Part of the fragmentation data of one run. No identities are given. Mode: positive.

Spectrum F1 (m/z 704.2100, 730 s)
**Strong [over 20%]** 371.1752	373.1932	429.1169	431.1031	445.1958	447.1379	669.1357
**Medium [5 to 20%]** 223.0836	430.1517	446.1867

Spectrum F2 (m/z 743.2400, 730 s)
**Strong [over 20%]** 267.1652	399.3541	521.1627	613.4068	654.4506	655.3760	683.3762	684.6284	724.5575	725.5172

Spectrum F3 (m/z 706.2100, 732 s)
**Strong [over 20%]** 373.2880	431.1469	432.2536	433.1397	447.1678	448.3005	449.1429	670.4271	671.2435
**Medium [5 to 20%]** 375.1641

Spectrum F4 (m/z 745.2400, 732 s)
**Strong [over 20%]** 357.3248	431.3660	483.5052	557.1805	615.3597	657.5431	669.5561	685.6216	686.6722	727.6527

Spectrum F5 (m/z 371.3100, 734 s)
**Strong [over 20%]** 128.9955	147.0609	241.0925	259.1504	355.0479
**Weak [up to 5%]** 111.0527

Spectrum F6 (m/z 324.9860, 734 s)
**Strong [over 20%]** 265.3224	279.3188	307.3441
**Medium [5 to 20%]** 167.2120	169.1285	193.1880	195.0926	237.2731	267.3358	289.2779

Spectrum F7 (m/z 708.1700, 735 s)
**Strong [over 20%]** 434.3221	449.2022	673.3206	690.5757

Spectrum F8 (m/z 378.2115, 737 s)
**Strong [over 20%]** 99.0795	111.0905	113.1054	115.1272	123.1595	141.1098	157.0978	248.1664	360.3065	361.2509

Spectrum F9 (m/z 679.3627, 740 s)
**Strong [over 20%]** 322.2715	349.1163	405.4579	506.4231	549.3843	619.3712	621.5153	645.4362	661.5026	662.4707

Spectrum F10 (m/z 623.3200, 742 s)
**Strong [over 20%]** 433.1545	434.1575	623.3173
**Medium [5 to 20%]** 147.1170	244.9976	377.0919	378.0952	435.1603
**Weak [up to 5%]** 148.1204	321.0289

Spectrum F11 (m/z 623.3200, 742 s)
**Strong [over 20%]** 433.2365	434.1942	510.2272	566.2995
**Medium [5 to 20%]** 377.1608	378.1356	435.1864	509.2248	565.2946	567.2965

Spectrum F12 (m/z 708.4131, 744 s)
**Strong [over 20%]** 621.4022	622.4949
**Medium [5 to 20%]** 282.1005	448.0722	617.4246	620.2493	645.4037	671.4460	690.6159	691.5161

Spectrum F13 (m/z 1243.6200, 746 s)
**Strong [over 20%]** 621.4278	622.3927	623.4080
**Weak [up to 5%]** 565.2556	566.3195

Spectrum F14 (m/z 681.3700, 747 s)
**Strong [over 20%]** 621.6649	622.3512	639.3742
**Medium [5 to 20%]** 439.3481	451.3074	620.7620	625.3582	663.9310
**Weak [up to 5%]** 381.2885	423.1842

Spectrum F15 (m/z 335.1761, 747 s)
**Strong [over 20%]** 243.1679	271.2270	279.1234
**Medium [5 to 20%]** 213.1998	215.2197	223.1018	277.2389	281.1802	317.3710
**Weak [up to 5%]** 193.1461

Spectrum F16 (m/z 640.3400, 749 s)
**Strong [over 20%]** 433.2972	434.2173	584.2903	623.4730
**Medium [5 to 20%]** 387.3474	388.3169	583.5628	622.3159
**Weak [up to 5%]** 252.9353	271.0934

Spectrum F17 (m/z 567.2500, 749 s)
**Strong [over 20%]** 147.1164	223.0519	224.0553	280.1177	377.0914	378.0949	455.1297	510.1900	511.1922	567.2527

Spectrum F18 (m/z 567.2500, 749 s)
**Strong [over 20%]** 510.2890	511.2716
**Medium [5 to 20%]** 271.1956	272.2665	335.1718	336.2350	337.2433	509.3698
**Weak [up to 5%]** 273.2247	454.2336

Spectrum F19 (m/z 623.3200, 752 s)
**Strong [over 20%]** 433.1543	434.1573	623.3171
**Medium [5 to 20%]** 147.1169	148.1203	244.9976	377.0913	378.0952	435.1599
**Weak [up to 5%]** 295.1093

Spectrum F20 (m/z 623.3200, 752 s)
**Strong [over 20%]** 433.1763	434.1646	510.1776	511.1724	566.2812	567.2847	623.3127
**Medium [5 to 20%]** 272.1970	336.1923	435.1799

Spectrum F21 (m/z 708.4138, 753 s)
**Strong [over 20%]** 479.1840	521.3559	621.3233	622.3718	653.5554	663.6782	690.9831
**Medium [5 to 20%]** 404.3156	633.4408	691.6281

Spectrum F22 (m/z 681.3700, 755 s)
**Strong [over 20%]** 337.2870	437.2699	500.5779	550.9028	551.5080	621.4494	622.4163	662.5776	663.5455	672.3480

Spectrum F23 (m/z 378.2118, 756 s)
**Strong [over 20%]** 99.1271	111.1177	113.0567	115.1553	123.1329	141.1427	142.1662	157.1737	360.3131	361.2693

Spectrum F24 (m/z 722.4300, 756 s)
**Strong [over 20%]** 184.1061
**Medium [5 to 20%]** 705.5778
**Weak [up to 5%]** 592.5070	661.6158	662.6255	704.5980

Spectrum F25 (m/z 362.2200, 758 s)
**Strong [over 20%]** 99.0618	113.0423	345.2235
**Medium [5 to 20%]** 97.1201	101.1263	111.1508	157.0616	232.2592	287.1968	327.2585

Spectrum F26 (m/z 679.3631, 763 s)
**Strong [over 20%]** 184.0636	549.3539	591.4777	619.5426	621.5149	661.4353	662.5563
**Medium [5 to 20%]** 417.0618	435.2001	475.2840

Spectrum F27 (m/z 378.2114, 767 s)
**Strong [over 20%]** 97.1266	113.0623	115.1180	123.0849	141.0394	157.1543	248.1227	343.2393	360.2709	361.1408

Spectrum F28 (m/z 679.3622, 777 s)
**Strong [over 20%]** 184.0497	661.5779
**Medium [5 to 20%]** 185.0498	549.3558	662.6324
**Weak [up to 5%]** 491.3340	591.4938	619.4766	643.6963	660.7703

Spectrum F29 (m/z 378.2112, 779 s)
**Strong [over 20%]** 99.0979	111.1484	113.0803	123.0477	157.0767	248.2120	318.0508	359.3166	360.2748	361.1181

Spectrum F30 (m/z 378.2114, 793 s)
**Strong [over 20%]** 97.0665	99.0372	111.0954	113.1468	115.0312	123.1348	248.2050	359.3935	360.2762	361.1916

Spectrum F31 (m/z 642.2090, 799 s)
**Strong [over 20%]** 237.0795	285.0102	355.0702
**Medium [5 to 20%]** 223.0642	225.0424	266.9979	281.0506	299.0620	341.0181	359.0283

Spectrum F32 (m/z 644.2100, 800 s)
**Strong [over 20%]** 357.0625	371.0434	373.0804	447.1066	594.4805	595.1680	609.3008
**Medium [5 to 20%]** 223.0331	355.0844	372.2306

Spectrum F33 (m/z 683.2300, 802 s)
**Strong [over 20%]** 309.2372	439.2501	551.3185	553.4095	595.1292	609.4557	623.5208	625.5019	664.8304	665.6588

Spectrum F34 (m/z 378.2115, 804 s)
**Strong [over 20%]** 99.0308	101.0278	113.1291	115.0687	123.0764	141.1743	157.0272	318.1618	360.4228	361.3431

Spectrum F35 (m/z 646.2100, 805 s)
**Strong [over 20%]** 357.0956	358.1529	359.1512	373.2155	449.1992	597.2084	611.3884	628.5984	629.5283
**Medium [5 to 20%]** 627.8353

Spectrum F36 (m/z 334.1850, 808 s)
**Strong [over 20%]** 97.0794	101.1218	113.0522	115.0784	149.0903	169.0318	171.2075	316.1109	317.2296
**Medium [5 to 20%]** 299.1990

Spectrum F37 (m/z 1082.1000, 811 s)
**Strong [over 20%]** 573.1330	601.0895	1065.1373
**Medium [5 to 20%]** 619.2497	1063.1931	1064.2886

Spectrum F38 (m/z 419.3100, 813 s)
**Strong [over 20%]** 149.0234	419.3101
**Medium [5 to 20%]** 109.1006	123.0800	401.3055
**Weak [up to 5%]** 95.0850	137.8610	364.3268	377.3069	416.1515

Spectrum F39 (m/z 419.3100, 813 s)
**Strong [over 20%]** 127.1154	275.0890	293.1547	401.3351
**Medium [5 to 20%]** 71.0701	149.0304	261.1898	289.2167	363.1846	402.2952

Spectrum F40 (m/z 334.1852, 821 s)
**Strong [over 20%]** 157.1354	167.1812	169.1674	171.1396	274.1351	316.1953	317.1920
**Medium [5 to 20%]** 109.1138	123.1378	299.2722

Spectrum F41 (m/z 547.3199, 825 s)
**Strong [over 20%]** 237.1880	311.2784	313.2336	529.3976	530.4276
**Medium [5 to 20%]** 417.2982	459.4109	487.2959	489.3170	528.6187

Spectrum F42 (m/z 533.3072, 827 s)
**Strong [over 20%]** 403.2486	473.2610	515.4053	516.3593	524.8453
**Medium [5 to 20%]** 457.4784	475.3062	498.3964	514.5535	521.8716

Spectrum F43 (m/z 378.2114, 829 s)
**Strong [over 20%]** 97.0823	99.0892	111.1322	113.0646	115.0978	141.1433	248.1414	318.1569	360.2124	361.2622

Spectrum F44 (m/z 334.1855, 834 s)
**Strong [over 20%]** 97.0447	99.0085	109.0949	113.1495	115.0434	171.1946	299.2071	316.2077	317.1524
**Medium [5 to 20%]** 101.0747

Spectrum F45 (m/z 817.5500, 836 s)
**Strong [over 20%]** 219.2579	632.5244	687.4211	729.7185	757.6736	799.6748	800.7704
**Medium [5 to 20%]** 459.0819	499.2401	643.3896

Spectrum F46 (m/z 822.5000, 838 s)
**Strong [over 20%]** 368.1292	586.3184	604.3275	766.4802
**Medium [5 to 20%]** 325.1844	382.0870	386.1227	765.4304
**Weak [up to 5%]** 548.2396	588.4203

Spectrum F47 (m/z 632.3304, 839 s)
**Strong [over 20%]** 572.3574	596.7444	597.4646	613.5037	614.5154	615.4120
**Medium [5 to 20%]** 163.0850	501.3340	571.3990	579.3774

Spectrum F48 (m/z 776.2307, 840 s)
**Strong [over 20%]** 184.0733	281.0513	285.0096	299.0615	341.0174	355.0699	359.0284
**Medium [5 to 20%]** 149.0448	185.0770	223.0637

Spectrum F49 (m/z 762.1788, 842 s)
**Strong [over 20%]** 711.1848	727.2941
**Medium [5 to 20%]** 726.5566

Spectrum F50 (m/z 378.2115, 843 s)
**Strong [over 20%]** 99.0558	101.1103	111.1273	113.0936	115.1038	141.0080	157.0327	248.1640	360.3424	361.2609

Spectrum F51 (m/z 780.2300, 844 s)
**Strong [over 20%]** 505.1836	507.1650	745.1756
**Medium [5 to 20%]** 357.1522	373.1202	431.0889	432.2652	447.1246	449.2479	506.2107

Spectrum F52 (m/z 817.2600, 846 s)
**Strong [over 20%]** 356.9635	373.2860	485.4644	594.3304	595.6846	757.6512	764.7091	773.1222	799.7767	800.9399

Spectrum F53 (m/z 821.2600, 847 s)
**Strong [over 20%]** 293.2972	375.1559	481.9911	483.4170	636.6299	691.6325	761.4254	762.5829	777.4703	803.6553

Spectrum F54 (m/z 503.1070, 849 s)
**Strong [over 20%]** 149.0449	221.0845	281.0511	299.0618	344.9767	415.0369
**Medium [5 to 20%]** 147.0657	326.9659	341.0174	359.0290

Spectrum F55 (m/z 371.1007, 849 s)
**Strong [over 20%]** 266.9987	285.0095	355.0698
**Medium [5 to 20%]** 281.0507
**Weak [up to 5%]** 91.0574	149.0449	268.9781	299.0628	339.0388

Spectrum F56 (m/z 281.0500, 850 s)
**Strong [over 20%]** 235.1555	263.1471
**Medium [5 to 20%]** 123.0558	152.9391	193.1416	207.1714	221.1443	223.2154	239.1114	245.3087

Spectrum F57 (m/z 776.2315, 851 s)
**Strong [over 20%]** 223.0637	281.0513	285.0096	299.0620	341.0179	355.0702	359.0287
**Medium [5 to 20%]** 149.0448	225.0428	429.0884

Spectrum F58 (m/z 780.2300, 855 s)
**Strong [over 20%]** 184.1402	373.0809	431.1406	505.0735	507.0970	744.6317	745.2671
**Medium [5 to 20%]** 447.2537	448.1172	506.2499

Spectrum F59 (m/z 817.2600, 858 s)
**Strong [over 20%]** 369.3311	531.2669	631.3033	687.3609	757.6306	781.3964	798.8408	799.6534	800.5794
**Medium [5 to 20%]** 629.4001

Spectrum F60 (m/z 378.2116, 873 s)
**Strong [over 20%]** 97.0364	99.0638	101.1354	113.0871	115.1574	137.1547	141.1229	248.2619	360.2363	361.2827

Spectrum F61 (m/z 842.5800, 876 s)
**Strong [over 20%]** 335.2199	485.3413	486.2564	556.3769	702.5278	722.8698	781.0345	812.2845	824.6805	825.6653

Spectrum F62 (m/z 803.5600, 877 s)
**Strong [over 20%]** 219.1744	220.1777	221.1814
**Medium [5 to 20%]** 123.0409	153.0131	184.0738	224.0636	533.5037	716.4316	795.6028

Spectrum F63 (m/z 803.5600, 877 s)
**Strong [over 20%]** 219.1988	220.1842	786.6017
**Medium [5 to 20%]** 203.1781	221.1559	729.8239	730.6172	785.8085
**Weak [up to 5%]** 204.1958	784.6983

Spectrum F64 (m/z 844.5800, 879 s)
**Strong [over 20%]** 502.5610	664.8562	671.5485	712.6229	743.6487	770.6859	784.5652	785.5060	799.7834	826.4654

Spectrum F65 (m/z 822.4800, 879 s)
**Strong [over 20%]** 604.3484
**Medium [5 to 20%]** 386.2176	518.4069	549.5214	692.5331	762.5306	763.6358	766.4717	803.9277	804.6423

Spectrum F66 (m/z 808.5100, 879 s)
**Strong [over 20%]** 152.0070	370.1742	371.1772	589.3452	808.5154
**Medium [5 to 20%]** 219.1748	220.1780	241.1569	588.3418	590.3481

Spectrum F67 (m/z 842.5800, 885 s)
**Strong [over 20%]** 293.1422	323.2653	503.3513	511.5737	525.2631	563.2833	711.4058	725.8643	789.5425	833.6566

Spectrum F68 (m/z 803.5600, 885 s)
**Strong [over 20%]** 219.2006	220.1863	786.5337
**Medium [5 to 20%]** 203.1619	221.2001	730.5501	785.4896
**Weak [up to 5%]** 204.1748	729.3199	784.4065

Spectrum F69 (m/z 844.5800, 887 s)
**Strong [over 20%]** 221.8386	658.5670	714.5828	724.4213	743.5462	756.3032	757.5529	785.5460	826.7408	844.5878

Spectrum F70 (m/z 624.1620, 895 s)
**Strong [over 20%]** 297.0512	311.0900	367.0919	371.1179	607.0159
**Medium [5 to 20%]** 281.0551	293.0659	313.2990	567.3987	605.5422

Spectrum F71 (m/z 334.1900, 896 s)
**Strong [over 20%]** 97.0644	99.0435	101.0595	109.0648	113.0598	115.0751	123.0800	131.0703	169.0867	316.2321

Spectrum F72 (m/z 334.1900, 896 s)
**Strong [over 20%]** 97.1235	169.1572	171.0950	276.0813	316.2586	317.2124
**Medium [5 to 20%]** 113.1387	149.1477	157.1371	299.2140

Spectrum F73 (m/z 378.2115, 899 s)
**Strong [over 20%]** 85.0848	111.0860	115.0918	123.1375	141.0976	157.1576	248.2299	359.3542	360.3472	361.2473

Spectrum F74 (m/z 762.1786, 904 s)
**Strong [over 20%]** 655.0946	745.1112
**Medium [5 to 20%]** 727.1385	743.8829
**Weak [up to 5%]** 623.0602	697.1906	702.4601	711.2091	725.9869	729.1744

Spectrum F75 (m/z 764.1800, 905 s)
**Strong [over 20%]** 657.1399	729.1073	746.5953	747.2048
**Medium [5 to 20%]** 625.0644	713.1627	745.3934
**Weak [up to 5%]** 623.4795	656.2530	699.0977

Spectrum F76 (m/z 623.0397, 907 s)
**Strong [over 20%]** 149.0449	534.9699
**Medium [5 to 20%]** 400.9858	460.9517	510.1860
**Weak [up to 5%]** 147.0658	167.0554	221.0841	272.2100	434.1602

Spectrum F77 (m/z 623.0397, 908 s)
**Strong [over 20%]** 534.9675	566.2670	567.2881	605.4008
**Medium [5 to 20%]** 400.9843	460.8044	510.3156	562.5938	563.4393	604.4780

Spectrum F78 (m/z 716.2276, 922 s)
**Strong [over 20%]** 237.0794	281.0511	285.0096	341.0178	355.0700	359.0284
**Medium [5 to 20%]** 149.0449	223.0637	299.0619	429.0887

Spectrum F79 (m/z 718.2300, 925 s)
**Strong [over 20%]** 237.0792	239.0758	281.0509	341.0161	343.0148	355.0699	356.0701	357.0681	359.0301	361.0247

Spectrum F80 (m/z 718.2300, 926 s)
**Strong [over 20%]** 429.1063	430.1614	431.1145	447.1145	669.2083	683.2093
**Medium [5 to 20%]** 445.1241	446.1377	653.0027	668.3139

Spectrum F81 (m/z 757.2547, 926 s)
**Strong [over 20%]** 207.9982
**Medium [5 to 20%]** 120.9661	549.4875	550.4919	571.4707
**Weak [up to 5%]** 110.0212	209.0017	313.2738	572.4726

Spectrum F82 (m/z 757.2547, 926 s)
**Strong [over 20%]** 207.9841	549.5145	550.5389	571.5511	658.5301	669.4695	670.5641
**Medium [5 to 20%]** 426.2667	572.5239	659.5607

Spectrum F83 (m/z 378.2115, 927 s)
**Strong [over 20%]** 98.9843	101.0454	113.1005	123.1582	137.1746	141.1716	157.0781	248.2253	360.2957	361.1638

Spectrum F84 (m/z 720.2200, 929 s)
**Strong [over 20%]** 184.0733	237.0794	239.0768	343.0175	355.0671	356.0695	357.0689	358.0693	359.0664	361.0300

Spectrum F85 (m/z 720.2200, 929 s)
**Strong [over 20%]** 431.1096	432.1552	433.0686	447.1094	449.2319	655.2324	670.5634	671.2530	685.2454
**Medium [5 to 20%]** 430.1886

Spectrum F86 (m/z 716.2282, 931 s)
**Strong [over 20%]** 237.0794	281.0513	285.0096	299.0621	341.0178	355.0701	359.0288
**Medium [5 to 20%]** 149.0446	223.0636	429.0888

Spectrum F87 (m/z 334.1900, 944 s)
**Strong [over 20%]** 97.0803	113.0503	115.1200	149.1937	299.2141	316.3091	317.2437
**Medium [5 to 20%]** 157.1146	169.0715	171.1279

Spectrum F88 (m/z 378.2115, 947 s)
**Strong [over 20%]** 97.0703	99.1201	113.1011	115.0689	123.0482	141.1369	157.1691	248.1146	360.3250	361.3013

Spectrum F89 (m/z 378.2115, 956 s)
**Strong [over 20%]** 99.1042	111.0719	115.1428	123.1277	141.1242	157.1008	248.0621	360.3363	361.1958
**Medium [5 to 20%]** 343.3124

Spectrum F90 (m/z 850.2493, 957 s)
**Strong [over 20%]** 281.0512	285.0099	299.0614	341.0177	355.0702	359.0288
**Medium [5 to 20%]** 149.0451	223.0641	225.0424	266.9991

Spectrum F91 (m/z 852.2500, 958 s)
**Strong [over 20%]** 355.0737	357.1522	817.1592
**Medium [5 to 20%]** 281.0378	356.1180	371.0977	373.1240	447.1396	503.2326	505.2281

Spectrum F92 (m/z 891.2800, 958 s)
**Strong [over 20%]** 608.1874	759.5983	761.4656	789.7613	803.6500	806.3585	831.6072	855.6327	872.8362	873.7376

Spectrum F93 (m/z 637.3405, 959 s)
**Strong [over 20%]** 375.1493	431.2046
**Medium [5 to 20%]** 311.1820	353.2235	367.2626	385.2418	581.3248
**Weak [up to 5%]** 281.1552	337.2268	417.1969

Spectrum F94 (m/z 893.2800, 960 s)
**Strong [over 20%]** 375.3862	588.4813	607.5557	705.5286	805.5555	837.6766
**Medium [5 to 20%]** 476.4095	721.3542	833.6836	860.2822

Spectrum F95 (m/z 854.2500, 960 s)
**Strong [over 20%]** 355.1280	356.1222	357.0881	818.5125	819.3134
**Medium [5 to 20%]** 358.1974	359.1023	373.1654	431.1313	447.2203

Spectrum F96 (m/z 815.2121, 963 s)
**Strong [over 20%]** 367.2801	499.4063	569.3684	629.5171	685.3732	727.5857	741.5851	755.5932	796.8224	797.6945

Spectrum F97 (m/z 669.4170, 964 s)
**Strong [over 20%]** 308.2440	309.2045	425.2649	539.3827	581.4244	609.1255	610.8108	611.4772	613.3596	651.4077

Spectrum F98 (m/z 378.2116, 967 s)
**Strong [over 20%]** 97.1320	99.1077	111.1045	113.1313	123.1435	141.0532	157.0909	318.2492	360.3506	361.1973

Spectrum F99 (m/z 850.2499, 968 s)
**Strong [over 20%]** 281.0506	285.0097	341.0174	355.0702	359.0286
**Medium [5 to 20%]** 149.0445	223.0645	267.0017	299.0626	429.0731

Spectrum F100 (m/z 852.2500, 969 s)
**Strong [over 20%]** 355.0655	356.1180	357.1279	817.2333
**Medium [5 to 20%]** 430.1807	445.1948	447.1624	503.1856	505.3093	816.1154

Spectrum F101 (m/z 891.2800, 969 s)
**Strong [over 20%]** 445.4025	559.5084	602.3471	745.6516	758.6105	761.6788	803.6147	811.2781	817.7786	831.7667

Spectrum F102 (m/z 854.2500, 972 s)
**Strong [over 20%]** 767.5249	819.2529
**Medium [5 to 20%]** 355.1745	356.1730	357.0349	358.1227	447.1203	669.6515	818.3359	837.5794

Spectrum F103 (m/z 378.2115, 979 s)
**Strong [over 20%]** 97.1178	101.1303	113.0575	115.0351	123.1540	157.1037	248.1508	359.3702	360.2238	361.1910

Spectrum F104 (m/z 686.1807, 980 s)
**Strong [over 20%]** 223.0638	225.0431	281.0512	299.0619	355.0702
**Medium [5 to 20%]** 266.9992	285.0098	341.0179	359.0288	429.0887

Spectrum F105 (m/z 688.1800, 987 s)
**Strong [over 20%]** 184.0735	223.0638	225.0468	281.0513	283.0485	299.0619	301.0592	355.0705	356.0703	357.0675

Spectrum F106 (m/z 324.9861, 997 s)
**Strong [over 20%]** 267.2901	279.3185	306.3440	307.2273
**Medium [5 to 20%]** 123.0599	169.1066	237.0446	251.2315	265.2124	283.2510

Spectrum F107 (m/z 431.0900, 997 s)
**Strong [over 20%]** 149.0449	341.0179	342.0183	343.0155	359.0287	360.0292	361.0262
**Medium [5 to 20%]** 150.0439	151.0416	431.0875

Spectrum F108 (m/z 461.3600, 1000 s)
**Strong [over 20%]** 141.1011	289.2402	303.2241	307.2719	321.2608	445.2276
**Medium [5 to 20%]** 149.1330	255.1785	425.4396
**Weak [up to 5%]** 153.8513

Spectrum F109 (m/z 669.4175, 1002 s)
**Strong [over 20%]** 571.5000	611.4384
**Medium [5 to 20%]** 381.2493	539.3121	549.6034	555.2914	581.1735	593.4781	609.3565	651.6791

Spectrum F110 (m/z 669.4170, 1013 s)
**Strong [over 20%]** 283.2578	539.4320	544.5497	545.5975	571.5305	609.3116	611.4859	651.5692	652.5728
**Medium [5 to 20%]** 549.7341

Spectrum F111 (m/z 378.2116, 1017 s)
**Strong [over 20%]** 97.0635	99.0231	113.1327	115.0266	123.0837	157.1028	248.2205	343.0817	360.2366	361.2379

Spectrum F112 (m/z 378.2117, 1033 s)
**Strong [over 20%]** 111.1517	113.1406	115.1461	123.0903	141.1601	157.1178	248.2334	320.3366	360.3358	361.3213

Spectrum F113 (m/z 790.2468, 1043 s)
**Strong [over 20%]** 149.0449	237.0795	281.0513	285.0098	299.0618	341.0179	355.0703	359.0287
**Medium [5 to 20%]** 223.0639	266.9988

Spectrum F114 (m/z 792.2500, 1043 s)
**Strong [over 20%]** 184.0733
**Medium [5 to 20%]** 237.0793	281.0512	355.0698	356.0717	357.0671
**Weak [up to 5%]** 285.0103	299.0618	341.0171	359.0284

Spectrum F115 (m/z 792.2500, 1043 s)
**Strong [over 20%]** 184.0878	429.1232	430.1475	431.2017	503.1389	504.1941	505.1633	742.6085	743.2973	757.3116

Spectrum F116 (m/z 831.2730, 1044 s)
**Strong [over 20%]** 184.0280	771.6133
**Medium [5 to 20%]** 476.3349	577.4658	711.7141	743.5273	744.5965	770.6278	772.7179	794.6890

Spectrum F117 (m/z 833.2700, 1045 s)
**Strong [over 20%]** 184.1383	502.4017	503.3762	561.2237	589.3856	647.7642	745.7247	746.8064	773.6013	815.7523

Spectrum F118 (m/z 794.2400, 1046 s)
**Strong [over 20%]** 184.0734
**Medium [5 to 20%]** 185.0769
**Weak [up to 5%]** 124.9999	162.9560	237.0787	357.0676

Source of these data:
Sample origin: Homo sapiens
Instrument: LTQ Orbitrap Velos
Time: 0 h
Method: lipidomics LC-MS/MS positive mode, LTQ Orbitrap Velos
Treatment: mock infection (no virus)
Extract: chloroform/methanol lipid phase (MPLEx)
Material: hepatocarcinoma cell line cells
Project: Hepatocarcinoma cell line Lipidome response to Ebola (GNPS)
